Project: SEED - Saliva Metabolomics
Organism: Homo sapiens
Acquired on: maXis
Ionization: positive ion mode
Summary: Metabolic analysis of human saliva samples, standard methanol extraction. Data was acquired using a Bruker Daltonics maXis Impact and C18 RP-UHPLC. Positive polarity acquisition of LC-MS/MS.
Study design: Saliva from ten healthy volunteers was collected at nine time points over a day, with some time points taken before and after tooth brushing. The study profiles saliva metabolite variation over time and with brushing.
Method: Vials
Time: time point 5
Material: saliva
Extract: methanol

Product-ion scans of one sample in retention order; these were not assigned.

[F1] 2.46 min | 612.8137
strong (>30%): 127.0865 155.0814 213.1234 466.2765 612.8135
medium (5-30%): 70.0648 128.0891 156.0845 226.1191 252.1337 254.1613 269.1615 369.2253 380.1917 467.2798 535.7764 536.2784 584.3026 584.8042 603.3348 604.3032 605.2770

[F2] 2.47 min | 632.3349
strong (>30%): 127.0865 155.0814 283.1763
medium (5-30%): 70.0647 98.0600 126.0549 128.0903 129.1021 156.0840 167.1183 175.1188 186.1244 195.1124 226.1189 252.1345 283.1402 284.1823 349.1855 380.2284 390.2458 477.2792 580.9768

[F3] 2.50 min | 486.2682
strong (>30%): 70.0649 126.0547 127.0865 129.1022 155.0815 244.1293 283.1765 380.2291
medium (5-30%): 98.0598 128.0896 147.0766 156.0847 167.1181 186.1239 195.1130 245.1324 252.1346 284.1798 312.1792 360.7057 381.2320 477.2812

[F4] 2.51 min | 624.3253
strong (>30%): 622.0265
medium (5-30%): 127.0866 129.1018 155.0813 283.1758 380.2289 540.0048
weak (<5%): 70.0649 126.0546 186.1245 195.1121 252.1340 393.9703 455.9876 475.9942 477.9879 558.0143 563.2756

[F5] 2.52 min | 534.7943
strong (>30%): 127.0863 155.0813 244.1291 283.1765 380.2289
medium (5-30%): 70.0648 98.0598 126.0547 129.1020 156.0843 167.1178 186.1236 195.1126 252.1340 312.1786 349.1865 360.7050 381.2317 409.2309 457.7570 477.2808 526.2969

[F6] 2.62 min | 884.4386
strong (>30%): 244.1290 884.4387
medium (5-30%): 147.0759 157.0974 185.0927 245.1329 283.1752 380.2273 467.2619 762.8775 763.3794 792.3987 792.8933 875.9291 876.4287
weak (<5%): 70.0650 126.0547 155.0804 354.1752 692.3712 749.3899 841.4255

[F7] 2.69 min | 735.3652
strong (>30%): 127.0856 155.0798 735.3645
medium (5-30%): 70.0644 110.0702 126.0536 195.1120 213.1221 226.1175 252.1312 254.1594 283.1386 380.1811 466.2714 577.2789 605.2708 662.3333 702.3246 717.3670 727.0379 727.3709 727.7059

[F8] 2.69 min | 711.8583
strong (>30%): 70.0643 110.0700 126.0542 127.0856 129.1007 155.0803 167.1160 195.1114 226.1166 244.1272 266.1114 283.1376 380.1915 390.2078 438.7330 487.2575 487.7611 508.2820 622.0206
medium (5-30%): 168.0760 186.0863 707.3547

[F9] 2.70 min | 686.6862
strong (>30%): 126.0536 127.0854 155.0798 504.2751
medium (5-30%): 70.0643 98.0587 129.1005 167.1169 195.1107 213.1206 226.1170 244.1264 252.1307 266.1110 283.1366 283.1743 310.1726 349.1843 363.1646 380.1894 380.2257 407.2263

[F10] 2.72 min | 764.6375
strong (>30%): 70.0650 126.0545 127.0863 155.0808 195.1128 226.1191 380.2282 508.2386
medium (5-30%): 98.0596 129.1018 167.1179 252.1339 283.1390 283.1753 380.1903 467.2473 477.2786 585.2728 585.7748 633.8002 662.3544 764.6362

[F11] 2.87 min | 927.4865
strong (>30%): 155.0833 157.0987 226.1209 244.1319 283.1422 380.2325
medium (5-30%): 70.0652 126.0563 127.0880 129.1037 185.0936 195.1141 198.1259 245.1354 252.1367 266.1160 283.1791 467.2643 477.2831 623.3563 762.8842 763.3907

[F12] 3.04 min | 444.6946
strong (>30%): 136.0771 202.0845
medium (5-30%): 88.0406 115.0513 119.0509 133.0623 137.0804 157.0622 167.0464 174.0896 185.0580 203.0878 231.0636 249.1626 320.1264 365.1497
weak (<5%): 87.0567 91.0563 171.0419 213.0534 248.0902 366.1519
